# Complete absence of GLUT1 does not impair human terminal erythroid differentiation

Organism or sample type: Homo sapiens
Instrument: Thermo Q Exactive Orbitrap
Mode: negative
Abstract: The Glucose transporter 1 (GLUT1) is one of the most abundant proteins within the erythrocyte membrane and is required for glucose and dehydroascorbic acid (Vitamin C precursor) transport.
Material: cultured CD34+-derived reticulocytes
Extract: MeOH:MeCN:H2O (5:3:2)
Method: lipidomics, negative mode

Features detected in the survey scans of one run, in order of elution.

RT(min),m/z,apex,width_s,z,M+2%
0.26,332.8640,1.9e6,4,-,-
0.26,316.8899,1.8e6,6,-,-
0.26,330.8670,1.8e6,4,-,-
0.26,377.0532,1.6e6,5,-,-
0.26,258.9313,1.5e6,4,-,-
0.26,272.9083,1.4e6,5,-,-
0.26,340.9343,1.4e6,4,-,-
0.26,435.0118,1.1e6,5,-,-
0.26,459.0566,1.1e6,5,-,-
0.26,258.9132,1.1e6,5,-,-
0.26,450.9859,1.0e6,4,-,-
0.26,414.8671,9.5e5,4,-,-
0.26,250.8607,8.9e5,6,-,-
0.26,532.9891,8.3e5,4,-,-
0.26,248.8634,7.9e5,4,-,-
0.26,174.9302,7.3e5,6,-,-
0.26,203.0199,7.2e5,5,-,-
0.26,420.9405,6.9e5,4,-,-
0.26,393.0274,6.0e5,5,-,-
0.26,534.9860,5.8e5,4,-,-
0.26,176.9272,4.9e5,6,-,-
0.26,236.8659,4.4e5,7,-,-
0.26,329.9402,2.2e5,9,-,-
0.28,319.0946,2.2e7,6,1,4
0.28,280.9787,3.9e6,6,-,-
0.28,401.0977,3.4e6,6,1,-
0.28,362.9819,3.4e6,6,1,30
0.28,378.9558,3.0e6,5,1,32
0.28,296.9526,2.4e6,6,-,-
0.28,483.1009,2.2e6,6,-,-
0.28,198.9748,1.9e6,6,-,-
0.28,282.9578,1.7e6,6,-,-
0.28,178.9718,1.5e6,7,-,-
0.28,444.9850,1.4e6,5,-,-
0.28,239.0774,1.3e6,4,-,-
0.28,565.1040,1.3e6,4,-,-
0.28,282.9757,1.1e6,5,-,-
0.28,475.0303,1.1e6,5,-,-
0.28,171.0266,1.0e6,6,-,-
0.28,181.0710,9.9e5,5,-,-
